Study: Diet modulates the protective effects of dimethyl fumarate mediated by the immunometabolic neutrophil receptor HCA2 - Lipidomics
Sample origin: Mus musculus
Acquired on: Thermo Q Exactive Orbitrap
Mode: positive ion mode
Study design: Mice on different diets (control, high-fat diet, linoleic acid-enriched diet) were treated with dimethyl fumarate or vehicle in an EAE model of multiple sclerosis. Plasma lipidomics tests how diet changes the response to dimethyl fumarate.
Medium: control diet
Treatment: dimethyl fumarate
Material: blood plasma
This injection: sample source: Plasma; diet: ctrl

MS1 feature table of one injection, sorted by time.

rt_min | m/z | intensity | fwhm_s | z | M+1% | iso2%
12.84 | 966.6960 | 1.5e6 | 9 | 1 | 72 | -
12.84 | 339.2887 | 1.1e6 | 13 | - | - | -
12.84 | 1413.1248 | 8.6e5 | 9 | - | - | -
12.84 | 810.5340 | 8.4e5 | 19 | - | - | -
12.84 | 869.5624 | 8.2e5 | 29 | - | - | -
12.84 | 914.6646 | 4.0e5 | 13 | - | - | -
12.88 | 826.5715 | 5.8e6 | 23 | 1 | 50 | 21
12.88 | 1572.1912 | 3.9e6 | 19 | 1 | 102 | 75
12.88 | 1542.1828 | 3.8e6 | 12 | 1 | 103 | 59
12.88 | 1452.1721 | 3.4e6 | 16 | 1 | 83 | -
12.88 | 1603.2377 | 2.1e6 | 16 | 1 | 49 | -
12.88 | 1560.2315 | 1.9e6 | 12 | 1 | 77 | 57
12.88 | 1238.3977 | 1.9e6 | 16 | 2 | 104 | -
12.88 | 1564.1608 | 1.8e6 | 12 | 1 | 74 | -
12.88 | 751.5243 | 1.7e6 | 19 | 1 | 41 | -
12.88 | 1582.2098 | 1.6e6 | 12 | 1 | 78 | 76
12.88 | 1588.2319 | 1.3e6 | 16 | 1 | 92 | -
12.88 | 799.6066 | 1.2e6 | 22 | 2 | 113 | -
12.88 | 1191.3937 | 1.2e6 | 12 | 2 | 127 | -
12.88 | 1546.1780 | 1.0e6 | 16 | 1 | 73 | 59
12.88 | 847.6649 | 8.9e5 | 30 | - | - | -
12.88 | 1193.4105 | 8.8e5 | 13 | 2 | 147 | -
12.88 | 1633.7018 | 8.5e5 | 13 | - | - | -
12.88 | 1526.1947 | 8.2e5 | 16 | - | - | -
12.88 | 1641.1854 | 7.6e5 | 19 | - | - | -
12.88 | 789.5010 | 7.1e5 | 19 | - | - | -
12.88 | 1735.1893 | 6.5e5 | 13 | - | - | -
12.88 | 1636.2342 | 6.4e5 | 16 | 1 | 142 | -
12.88 | 874.6696 | 4.8e5 | 32 | - | - | -
12.94 | 1600.2887 | 7.0e6 | 10 | 1 | 63 | -
12.94 | 788.6778 | 4.7e6 | 19 | 1 | 40 | -
12.94 | 1204.4024 | 4.6e6 | 16 | 2 | 160 | -
12.94 | 1215.9307 | 4.2e6 | 16 | 2 | 170 | -
12.94 | 1610.2353 | 3.8e6 | 13 | 1 | 66 | 25
12.94 | 1601.2093 | 3.6e6 | 16 | - | - | -
12.94 | 1666.1941 | 3.3e6 | 16 | 1 | 108 | 53
12.94 | 1610.7384 | 3.1e6 | 13 | - | - | -
12.94 | 1598.7130 | 3.0e6 | 13 | 1 | 74 | -
12.94 | 850.6288 | 2.5e6 | 19 | 1 | 58 | 19
12.94 | 788.7152 | 2.5e6 | 19 | 1 | 44 | -
12.94 | 811.0998 | 1.9e6 | 22 | - | - | -
12.94 | 780.5911 | 1.8e6 | 19 | 1 | 46 | -
12.94 | 1644.7308 | 1.6e6 | 13 | - | - | -
12.94 | 990.7049 | 1.4e6 | 10 | - | - | -
12.94 | 788.7365 | 1.2e6 | 19 | 1 | 43 | -
12.94 | 1626.2266 | 1.1e6 | 19 | 1 | 53 | -
12.94 | 1595.2510 | 1.0e6 | 14 | 1 | 108 | -
12.94 | 1614.2529 | 1.0e6 | 13 | - | - | -
12.94 | 1632.2092 | 8.7e5 | 16 | 2 | 105 | -
12.94 | 1597.1905 | 7.9e5 | 19 | - | - | -
12.94 | 812.7495 | 7.9e5 | 14 | - | - | -
12.94 | 1568.1887 | 7.8e5 | 19 | - | - | -
12.94 | 1651.2268 | 5.7e5 | 19 | 1 | 139 | -
12.94 | 1234.3816 | 4.4e5 | 16 | - | - | -
12.99 | 1227.4556 | 2.1e6 | 14 | 2 | 154 | -
12.99 | 848.6133 | 2.1e6 | 26 | - | - | -
12.99 | 1249.9240 | 2.0e6 | 16 | 2 | 147 | -
12.99 | 1621.7636 | 2.0e6 | 14 | 1 | 76 | -
12.99 | 1689.2451 | 1.9e6 | 14 | 1 | 112 | 73
12.99 | 1644.3181 | 1.9e6 | 14 | 1 | 117 | 60
12.99 | 849.6193 | 1.8e6 | 22 | - | - | -
12.99 | 822.1240 | 1.6e6 | 19 | 1 | 53 | -
12.99 | 895.5768 | 1.6e6 | 32 | 1 | 47 | -
12.99 | 1261.4514 | 1.3e6 | 14 | 2 | 120 | -
12.99 | 1283.9146 | 1.2e6 | 14 | 2 | 118 | -
12.99 | 892.6031 | 1.1e6 | 30 | 1 | 62 | -
12.99 | 1295.9447 | 7.9e5 | 14 | - | - | -
12.99 | 1307.3874 | 6.8e5 | 16 | - | - | -
12.99 | 1272.3870 | 6.4e5 | 16 | 2 | 130 | -
12.99 | 1245.4104 | 6.3e5 | 16 | 2 | 102 | -
12.99 | 1318.4115 | 5.9e5 | 14 | - | - | -
12.99 | 1258.9183 | 5.4e5 | 14 | - | - | -
12.99 | 870.5600 | 5.3e5 | 33 | - | - | -
12.99 | 1674.2324 | 4.8e5 | 19 | - | - | -
12.99 | 872.5673 | 3.3e5 | 26 | - | - | -
13.05 | 901.6378 | 5.1e6 | 20 | 1 | 53 | 15
13.05 | 742.6112 | 3.8e6 | 28 | 1 | 56 | 14
13.05 | 946.5735 | 2.1e6 | 32 | 1 | 60 | -
13.05 | 969.6248 | 1.2e6 | 23 | 1 | 48 | -
13.05 | 868.5546 | 1.1e6 | 32 | - | - | -
13.05 | 1014.5622 | 1.0e6 | 32 | 1 | 51 | -
13.05 | 960.5934 | 4.8e5 | 16 | - | - | -
13.05 | 817.6784 | 4.8e5 | 16 | - | - | -
13.11 | 1479.1358 | 8.1e5 | 16 | 1 | 92 | -
13.11 | 1082.5470 | 7.0e5 | 23 | 1 | 60 | -
13.11 | 1037.6127 | 6.5e5 | 14 | - | - | -
13.11 | 936.5438 | 3.6e5 | 28 | - | - | -
13.16 | 1482.9054 | 1.4e6 | 15 | 1 | 64 | 59
13.16 | 717.5442 | 9.3e5 | 12 | 1 | 45 | -
13.16 | 686.5738 | 9.3e5 | 15 | - | - | -
13.16 | 1504.8863 | 8.4e5 | 15 | 1 | 80 | 64
13.16 | 1189.7915 | 7.0e5 | 12 | - | - | -
13.16 | 1499.9331 | 6.8e5 | 12 | 1 | 82 | 65
13.16 | 1167.8121 | 5.8e5 | 12 | 1 | 52 | -
13.16 | 1506.1547 | 5.1e5 | 13 | - | - | -
13.16 | 876.5695 | 3.7e5 | 19 | 1 | 65 | -
13.16 | 1455.1352 | 2.5e5 | 12 | - | - | -
13.16 | 665.5134 | 2.5e5 | 13 | - | - | -
13.16 | 757.5919 | 2.0e5 | 15 | - | - | -
13.16 | 963.5652 | 2.0e5 | 24 | - | - | -
13.22 | 691.5283 | 2.0e6 | 18 | 1 | 45 | 14
13.22 | 879.6243 | 7.0e5 | 12 | 1 | 53 | -
13.22 | 929.7327 | 7.0e5 | 15 | 1 | 55 | -
13.22 | 663.5736 | 6.4e5 | 22 | 1 | 45 | -
13.22 | 734.6064 | 6.3e5 | 21 | - | - | -
13.22 | 884.5760 | 6.0e5 | 15 | - | - | -
13.22 | 1519.1901 | 3.6e5 | 12 | - | - | -
13.22 | 824.1071 | 2.6e5 | 17 | - | - | -
13.26 | 860.6140 | 1.0e7 | 14 | 1 | 51 | -
13.26 | 730.5754 | 8.6e6 | 15 | 1 | 42 | 11
13.26 | 698.2555 | 3.8e6 | 14 | 1 | 67 | 51
13.26 | 1398.1489 | 3.6e6 | 14 | 1 | 78 | 36
13.26 | 589.5558 | 2.9e6 | 17 | 1 | 52 | 9
13.26 | 752.5577 | 1.8e6 | 14 | 1 | 51 | -
13.26 | 1395.1880 | 1.5e6 | 11 | 1 | 72 | 28
13.26 | 928.6021 | 1.3e6 | 17 | 1 | 54 | 25
13.26 | 774.5407 | 8.2e5 | 14 | 1 | 47 | -
13.26 | 756.6356 | 7.6e5 | 11 | - | - | -
13.26 | 1421.2047 | 6.1e5 | 11 | 1 | 107 | -
13.26 | 842.5264 | 4.0e5 | 14 | 1 | 44 | -
13.26 | 853.5902 | 3.5e5 | 14 | - | - | -
13.26 | 906.5596 | 3.4e5 | 15 | 1 | 52 | -
13.26 | 781.5584 | 3.4e5 | 60 | - | - | -
13.26 | 910.5141 | 3.3e5 | 14 | - | - | -
13.26 | 1628.2524 | 3.3e5 | 15 | - | - | -
13.26 | 756.5543 | 2.6e5 | 20 | - | - | -
13.26 | 1064.5785 | 1.9e5 | 14 | - | - | -
13.26 | 754.6168 | 1.9e5 | 22 | - | - | -
13.30 | 605.5851 | 7.3e6 | 14 | 1 | 38 | 10
13.30 | 778.6185 | 2.4e6 | 14 | 1 | 48 | -
13.30 | 1197.0856 | 2.1e6 | 14 | - | - | -
13.30 | 1424.1636 | 2.0e6 | 11 | 1 | 86 | 50
13.30 | 626.5142 | 2.0e6 | 14 | 1 | 41 | -
13.30 | 875.6233 | 1.8e6 | 17 | 1 | 46 | 15
13.30 | 778.5767 | 1.3e6 | 17 | 1 | 57 | -
13.30 | 642.5152 | 1.2e6 | 17 | - | - | -
13.30 | 569.5412 | 1.1e6 | 14 | - | - | -
13.30 | 738.6247 | 1.0e6 | 11 | 1 | 46 | -
13.30 | 346.3331 | 9.8e5 | 14 | - | - | -
13.30 | 678.5283 | 8.4e5 | 14 | 1 | 47 | -
13.30 | 1448.1651 | 6.8e5 | 11 | 1 | 94 | 43
13.30 | 299.2578 | 6.5e5 | 14 | - | - | -
13.30 | 968.7109 | 6.0e5 | 11 | 1 | 74 | -
13.30 | 943.6112 | 5.7e5 | 17 | 1 | 61 | -
13.30 | 844.6164 | 5.7e5 | 22 | 1 | 50 | -
13.30 | 760.6225 | 5.0e5 | 22 | 1 | 57 | -
13.30 | 604.5783 | 4.9e5 | 11 | - | - | -
13.30 | 772.5874 | 4.5e5 | 20 | 1 | 48 | -
13.30 | 1011.5994 | 4.3e5 | 16 | 1 | 48 | -
13.30 | 1229.0642 | 4.2e5 | 14 | - | - | -
13.30 | 804.5533 | 3.6e5 | 20 | 1 | 45 | -
13.30 | 576.5713 | 2.9e5 | 11 | - | - | -
13.30 | 1079.5869 | 2.7e5 | 16 | - | - | -
13.30 | 996.5904 | 2.6e5 | 17 | - | - | -
13.30 | 922.5936 | 2.6e5 | 14 | - | - | -
13.30 | 800.5569 | 2.6e5 | 26 | - | - | -
13.30 | 774.6000 | 1.9e5 | 16 | - | - | -
13.35 | 746.5711 | 4.4e6 | 13 | 1 | 43 | 11
13.35 | 609.5343 | 4.2e6 | 14 | - | - | -
13.35 | 798.6382 | 3.4e6 | 23 | 1 | 49 | -
13.35 | 605.5515 | 1.8e6 | 13 | 1 | 41 | -
13.35 | 780.6282 | 1.6e6 | 23 | 1 | 50 | -
13.35 | 768.5535 | 8.9e5 | 13 | 1 | 41 | -
13.35 | 1255.0795 | 4.4e5 | 13 | 1 | 91 | -
13.35 | 837.6846 | 3.8e5 | 16 | - | - | -
13.35 | 828.5500 | 1.9e5 | 21 | - | - | -
13.40 | 667.5285 | 3.8e6 | 20 | 1 | 48 | 11
13.40 | 890.6654 | 9.4e5 | 21 | 1 | 61 | 26
13.40 | 662.5734 | 8.9e5 | 20 | - | - | -
13.40 | 790.5368 | 4.9e5 | 13 | 1 | 51 | -
13.40 | 645.5463 | 3.4e5 | 18 | 1 | 40 | -
13.40 | 627.5372 | 3.4e5 | 28 | 1 | 52 | -
13.40 | 858.5225 | 2.9e5 | 11 | - | - | -
13.40 | 1191.0491 | 2.6e5 | 11 | - | - | -
13.40 | 683.5032 | 2.5e5 | 19 | 1 | 48 | -
13.40 | 912.6479 | 2.2e5 | 18 | 1 | 53 | -
13.40 | 900.6847 | 2.1e5 | 16 | - | - | -
13.44 | 1470.9084 | 1.2e6 | 13 | 1 | 79 | 34
13.44 | 641.5881 | 7.3e5 | 15 | 1 | 43 | -
13.44 | 1492.8900 | 6.9e5 | 13 | 1 | 82 | 42
13.44 | 603.4974 | 6.7e5 | 16 | 1 | 40 | -
13.44 | 792.5919 | 5.4e5 | 15 | 1 | 52 | -
13.44 | 1487.9358 | 4.7e5 | 13 | 1 | 80 | 45
13.44 | 1458.9061 | 2.5e5 | 13 | 1 | 67 | -
13.44 | 857.6406 | 2.4e5 | 18 | - | - | -
13.48 | 830.6494 | 5.5e6 | 12 | 1 | 53 | 14
13.48 | 824.6531 | 3.8e6 | 24 | 1 | 55 | 11
13.48 | 790.6578 | 1.2e6 | 12 | 1 | 54 | -
13.48 | 942.6969 | 7.6e5 | 13 | 1 | 59 | 21
13.48 | 628.6043 | 7.3e5 | 12 | 1 | 45 | -
13.48 | 1496.9246 | 4.9e5 | 14 | 1 | 73 | 30
13.48 | 1359.8534 | 2.4e5 | 12 | 1 | 63 | -
13.48 | 1337.8707 | 2.3e5 | 15 | 1 | 80 | -
13.52 | 808.6700 | 8.8e5 | 11 | 1 | 58 | 18
13.52 | 1518.9048 | 2.5e5 | 13 | 1 | 88 | 44
13.52 | 589.5203 | 2.1e5 | 11 | 1 | 40 | -
13.52 | 1513.9512 | 2.0e5 | 13 | 1 | 69 | -
13.57 | 872.6543 | 2.8e6 | 18 | 1 | 53 | -
13.57 | 629.5132 | 9.2e5 | 13 | 1 | 41 | -
13.57 | 548.5052 | 5.8e5 | 9 | 1 | 37 | -
13.57 | 894.6371 | 4.7e5 | 19 | 1 | 54 | -
13.57 | 553.4605 | 4.2e5 | 11 | 1 | 43 | -
13.57 | 569.4347 | 2.7e5 | 11 | - | - | -
13.57 | 475.4157 | 2.0e5 | 9 | - | - | -
13.60 | 765.5622 | 3.9e5 | 13 | - | - | -
13.62 | 766.5741 | 4.6e5 | 15 | 1 | 43 | -
13.62 | 806.6087 | 2.3e5 | 15 | - | - | -
13.62 | 990.7471 | 2.0e5 | 12 | 1 | 73 | -
13.66 | 904.6032 | 4.1e6 | 18 | 1 | 55 | 15
13.66 | 565.5678 | 2.5e6 | 10 | 1 | 40 | 8
13.66 | 587.5496 | 1.5e6 | 10 | 1 | 42 | -
13.66 | 972.5913 | 1.0e6 | 18 | 1 | 52 | 15
13.66 | 810.6394 | 7.4e5 | 21 | - | - | -
13.66 | 881.6401 | 7.3e5 | 15 | 1 | 47 | 15
13.66 | 886.5944 | 7.1e5 | 15 | 1 | 50 | 20
13.66 | 1040.5794 | 6.2e5 | 18 | 1 | 55 | 20
13.66 | 814.7141 | 4.9e5 | 18 | 1 | 48 | -
13.66 | 921.5940 | 4.7e5 | 18 | 1 | 46 | 15
13.66 | 894.5743 | 4.0e5 | 18 | - | - | -
13.66 | 1108.5678 | 4.0e5 | 15 | 1 | 64 | 21
13.66 | 761.6551 | 3.5e5 | 18 | 1 | 48 | -
13.66 | 1176.5546 | 2.2e5 | 20 | 1 | 62 | -
13.66 | 976.5660 | 2.1e5 | 12 | 1 | 58 | -
13.66 | 310.3106 | 2.1e5 | 10 | - | - | -
13.70 | 665.5883 | 2.0e6 | 15 | 1 | 44 | 12
13.70 | 852.6481 | 7.3e5 | 18 | 1 | 36 | -
13.70 | 864.6123 | 6.3e5 | 18 | 1 | 49 | 14
13.70 | 908.5768 | 5.0e5 | 15 | 1 | 52 | 16
13.70 | 852.5888 | 4.1e5 | 36 | - | - | -
13.70 | 796.5867 | 2.6e5 | 13 | 1 | 44 | -
13.70 | 718.5760 | 2.3e5 | 28 | 1 | 54 | -
13.74 | 936.6085 | 2.3e5 | 20 | 1 | 61 | -
13.77 | 831.6953 | 1.9e6 | 16 | 1 | 61 | 14
13.77 | 860.5781 | 7.4e5 | 13 | 1 | 57 | -
13.77 | 853.6825 | 6.4e5 | 16 | 1 | 54 | -
13.77 | 882.5610 | 5.1e5 | 16 | 1 | 52 | -
13.77 | 1025.6159 | 3.9e5 | 18 | 1 | 60 | -
13.77 | 730.6124 | 3.3e5 | 36 | 1 | 41 | -
13.77 | 1093.6038 | 2.5e5 | 20 | 1 | 59 | -
13.77 | 361.2738 | 2.2e5 | 19 | - | - | -
13.82 | 868.6203 | 2.7e6 | 17 | 1 | 49 | -
13.82 | 889.6401 | 1.7e6 | 18 | 1 | 50 | 13
13.82 | 855.6231 | 7.0e5 | 13 | 1 | 55 | -
13.82 | 639.5721 | 6.4e5 | 17 | 1 | 47 | -
13.82 | 957.6277 | 5.5e5 | 20 | 1 | 48 | 19
13.82 | 756.5917 | 4.5e5 | 15 | 1 | 57 | -
13.82 | 764.6399 | 2.8e5 | 13 | - | - | -
13.82 | 903.6561 | 1.9e5 | 26 | 1 | 41 | -
13.82 | 1175.7433 | 1.9e5 | 11 | 2 | 105 | -
13.87 | 1492.8885 | 8.8e6 | 14 | 1 | 85 | 39
13.87 | 1487.9344 | 7.4e6 | 14 | 1 | 80 | 37
13.87 | 1514.8697 | 1.7e6 | 14 | 1 | 100 | 37
13.87 | 768.9304 | 1.4e6 | 14 | 2 | 75 | -
13.87 | 682.6357 | 9.2e5 | 14 | 1 | 44 | 9
13.87 | 1582.8586 | 7.3e5 | 16 | 1 | 90 | 44
13.87 | 1515.3722 | 6.1e5 | 11 | 2 | 281 | -
13.87 | 1504.3809 | 5.9e5 | 11 | - | - | -
13.87 | 1452.8949 | 5.5e5 | 11 | 1 | 84 | 56
13.87 | 1504.8818 | 4.8e5 | 11 | 1 | 40 | -
13.87 | 964.7308 | 3.5e5 | 14 | 1 | 49 | -
13.87 | 986.7134 | 2.8e5 | 14 | - | - | -
13.87 | 1168.2637 | 2.7e5 | 15 | 2 | 162 | -
13.87 | 1572.8291 | 2.6e5 | 14 | 1 | 69 | 84
13.87 | 1267.8275 | 2.3e5 | 18 | 1 | 78 | -
13.87 | 1650.8474 | 2.2e5 | 14 | 1 | 74 | -
13.87 | 1599.8493 | 2.0e5 | 14 | 1 | 72 | 45
13.87 | 1517.8796 | 2.0e5 | 14 | - | - | -
13.92 | 813.6855 | 2.5e6 | 22 | 1 | 40 | -
13.92 | 835.6669 | 8.3e5 | 17 | 1 | 45 | -
13.92 | 844.6883 | 7.3e5 | 16 | 1 | 62 | -
13.92 | 641.5127 | 5.4e5 | 16 | 1 | 50 | -
13.92 | 918.6961 | 2.2e5 | 13 | 1 | 77 | -
13.92 | 664.6247 | 2.2e5 | 13 | - | - | -
13.92 | 634.5756 | 1.9e5 | 13 | - | - | -
13.95 | 691.5308 | 5.2e5 | 11 | 1 | 49 | -
13.95 | 629.5132 | 4.9e5 | 14 | - | - | -
13.95 | 645.5465 | 2.7e5 | 14 | 1 | 38 | -
13.95 | 1197.7996 | 2.2e5 | 11 | 1 | 71 | -
13.99 | 667.5287 | 3.5e6 | 16 | 1 | 46 | 10
13.99 | 805.6812 | 9.1e5 | 16 | 1 | 50 | 13
13.99 | 1010.7240 | 9.0e5 | 11 | 1 | 70 | 24
13.99 | 662.5736 | 7.6e5 | 16 | - | - | -
13.99 | 756.6278 | 5.0e5 | 50 | 1 | 56 | -
13.99 | 591.5724 | 4.2e5 | 16 | 1 | 39 | -
13.99 | 627.5361 | 3.9e5 | 14 | 1 | 34 | -
13.99 | 683.5028 | 2.9e5 | 13 | 1 | 38 | -
13.99 | 1032.7060 | 2.0e5 | 11 | 1 | 72 | -
14.03 | 776.6187 | 3.8e6 | 20 | 1 | 46 | 13
14.03 | 693.5445 | 3.2e6 | 13 | 1 | 44 | 12
14.03 | 780.5925 | 2.3e6 | 16 | 1 | 47 | 10
14.03 | 874.6698 | 2.1e6 | 20 | 1 | 55 | -
14.03 | 830.6076 | 1.3e6 | 13 | 1 | 54 | -
14.03 | 829.6814 | 6.7e5 | 15 | 1 | 58 | -
14.03 | 688.5893 | 6.4e5 | 13 | 1 | 61 | 17
14.03 | 798.6008 | 5.8e5 | 20 | 1 | 49 | -
14.03 | 802.5765 | 5.3e5 | 13 | 1 | 49 | -
14.03 | 671.5626 | 4.8e5 | 13 | 1 | 43 | -
14.03 | 896.6522 | 4.3e5 | 20 | 1 | 50 | -
14.03 | 655.5290 | 4.3e5 | 13 | 1 | 41 | -
14.03 | 824.5577 | 3.9e5 | 13 | 1 | 44 | -
14.03 | 709.5186 | 2.6e5 | 13 | 1 | 50 | -
14.03 | 533.4572 | 2.4e5 | 11 | 1 | 41 | -
14.03 | 653.5523 | 1.9e5 | 13 | - | - | -
14.05 | 825.6574 | 2.0e6 | 20 | 1 | 26 | 18
14.05 | 768.5924 | 6.7e5 | 16 | 1 | 47 | -
14.10 | 773.6556 | 8.7e6 | 20 | 1 | 48 | 12
14.10 | 795.6377 | 2.2e6 | 20 | 1 | 44 | 14
14.10 | 656.6204 | 4.6e5 | 13 | 1 | 43 | -
14.10 | 786.6383 | 4.1e5 | 20 | 1 | 51 | -
14.10 | 818.6736 | 2.7e5 | 8 | 1 | 41 | -
14.13 | 809.6792 | 2.5e5 | 16 | 1 | 52 | -
14.17 | 506.5303 | 6.0e5 | 14 | 1 | 39 | -
14.17 | 931.6149 | 2.0e5 | 25 | 1 | 53 | -
14.21 | 804.5914 | 8.7e6 | 16 | 1 | 51 | -
14.21 | 840.6489 | 3.7e6 | 27 | 1 | 57 | 17
14.21 | 824.6155 | 2.8e6 | 18 | 1 | 48 | -
14.21 | 826.5719 | 1.9e6 | 24 | 1 | 51 | -
14.21 | 848.5576 | 1.5e6 | 14 | 1 | 52 | 17
14.21 | 825.6862 | 1.4e6 | 21 | 1 | 59 | 20
14.21 | 892.6026 | 9.7e5 | 19 | 1 | 48 | 12
14.21 | 916.5428 | 7.4e5 | 14 | 1 | 48 | 17
14.21 | 862.6308 | 5.8e5 | 16 | - | - | -
14.21 | 663.5739 | 5.5e5 | 25 | 1 | 48 | -
14.21 | 984.5310 | 5.4e5 | 14 | 1 | 58 | -
14.21 | 864.6493 | 5.0e5 | 19 | 1 | 59 | -
14.21 | 1052.5178 | 2.9e5 | 14 | 1 | 56 | 27
14.21 | 1171.7837 | 2.7e5 | 12 | 1 | 54 | -
14.21 | 878.6610 | 2.4e5 | 22 | 1 | 58 | -
14.21 | 1120.5029 | 2.3e5 | 16 | 1 | 50 | -
14.21 | 836.5778 | 2.1e5 | 14 | - | - | -
14.25 | 870.6351 | 2.2e6 | 14 | 1 | 57 | -
14.25 | 884.5753 | 7.0e5 | 14 | 1 | 51 | -
14.25 | 888.6461 | 5.3e5 | 14 | - | - | -
14.25 | 847.6695 | 2.9e5 | 12 | - | - | -
14.29 | 866.6635 | 3.7e6 | 19 | 1 | 55 | 18
14.29 | 862.5928 | 8.4e5 | 14 | 1 | 42 | -
14.29 | 857.6381 | 7.7e5 | 19 | 1 | 53 | 20
14.29 | 938.6222 | 3.8e5 | 22 | 1 | 56 | -
14.29 | 1020.5510 | 2.7e5 | 12 | - | - | -
14.29 | 853.6823 | 2.1e5 | 12 | 1 | 42 | -
14.29 | 815.2154 | 1.9e5 | 9 | - | - | -
14.29 | 817.2130 | 1.9e5 | 9 | 1 | 61 | -
14.33 | 818.6434 | 2.1e6 | 29 | 1 | 52 | 15
14.33 | 840.6116 | 8.7e5 | 16 | 1 | 48 | 23
14.33 | 666.6392 | 7.8e5 | 15 | 1 | 48 | -
14.33 | 831.6953 | 5.3e5 | 20 | 1 | 59 | 15
14.33 | 874.2650 | 5.0e5 | 9 | 1 | 79 | 56
14.33 | 778.6560 | 3.8e5 | 14 | 1 | 66 | -
14.33 | 873.2677 | 3.8e5 | 9 | - | - | -
14.33 | 952.5625 | 3.5e5 | 14 | 1 | 45 | -
14.33 | 1203.8071 | 3.3e5 | 12 | 1 | 71 | -
14.33 | 796.6700 | 2.4e5 | 12 | 1 | 59 | -
14.37 | 641.5867 | 2.6e6 | 23 | 1 | 48 | 13
14.37 | 828.6921 | 8.4e5 | 15 | 1 | 52 | -
14.37 | 900.6831 | 8.2e5 | 21 | 1 | 60 | 20
14.37 | 1181.8253 | 4.2e5 | 12 | 1 | 83 | -
14.37 | 936.7039 | 4.1e5 | 12 | 1 | 70 | -
14.37 | 667.6022 | 3.1e5 | 15 | 1 | 56 | -
14.37 | 712.4886 | 2.6e5 | 84 | 1 | 49 | -
14.37 | 648.6279 | 2.0e5 | 12 | - | - | -
14.41 | 782.6049 | 6.1e6 | 13 | 1 | 52 | 14
14.41 | 822.6372 | 6.0e6 | 22 | 1 | 54 | -
14.41 | 1083.9287 | 5.5e6 | 13 | 1 | 77 | 30
14.41 | 832.6207 | 1.1e6 | 13 | 1 | 37 | -
14.41 | 548.4467 | 7.1e5 | 13 | - | - | -
14.41 | 685.5507 | 6.7e5 | 108 | 1 | 38 | -
14.41 | 844.6179 | 6.7e5 | 21 | 1 | 63 | -
14.41 | 401.3408 | 4.0e5 | 11 | - | - | -
14.41 | 1099.9024 | 4.0e5 | 13 | 1 | 73 | 45
14.41 | 576.5357 | 3.9e5 | 18 | - | - | -
14.41 | 894.5556 | 3.5e5 | 13 | - | - | -
14.41 | 256.2997 | 3.4e5 | 102 | 1 | 15 | -
14.41 | 962.5426 | 2.8e5 | 10 | - | - | -
14.41 | 912.6059 | 2.5e5 | 18 | - | - | -
14.44 | 569.4321 | 1.0e7 | 13 | 1 | 36 | 8
14.44 | 1078.9733 | 9.0e6 | 13 | 1 | 83 | 33
14.44 | 531.4770 | 8.8e6 | 13 | 1 | 41 | 8
14.44 | 748.6208 | 5.1e6 | 27 | 1 | 49 | 12
14.44 | 591.4947 | 5.0e6 | 14 | 1 | 35 | 9
14.44 | 535.4716 | 9.1e5 | 16 | 1 | 44 | -
14.44 | 663.4526 | 8.8e5 | 30 | 1 | 55 | -
14.44 | 492.4410 | 8.8e5 | 13 | 1 | 37 | -
14.44 | 1121.9648 | 7.7e5 | 11 | 1 | 70 | -
14.44 | 479.4091 | 7.6e5 | 13 | - | - | -
14.44 | 770.6030 | 6.6e5 | 25 | - | - | -
14.44 | 744.5902 | 6.0e5 | 13 | 1 | 44 | -
14.44 | 690.5075 | 3.0e5 | 86 | 1 | 63 | -
14.44 | 704.5585 | 2.9e5 | 11 | - | - | -
14.44 | 1161.5862 | 2.5e5 | 22 | - | - | -
14.44 | 607.3902 | 2.0e5 | 22 | - | - | -
14.50 | 821.6497 | 6.8e6 | 20 | - | - | -
14.50 | 889.6379 | 1.9e6 | 17 | 1 | 49 | 15
14.50 | 957.6259 | 6.1e5 | 17 | 1 | 62 | -
14.50 | 756.5895 | 5.1e5 | 14 | 1 | 51 | -
14.50 | 793.6333 | 4.7e5 | 17 | - | - | -
14.50 | 1025.6135 | 4.5e5 | 22 | 1 | 69 | -
14.50 | 752.6391 | 4.0e5 | 17 | - | - | -
14.50 | 1093.5984 | 3.6e5 | 14 | - | - | -
14.50 | 879.6107 | 2.9e5 | 15 | - | - | -
14.50 | 906.6269 | 2.6e5 | 22 | - | - | -
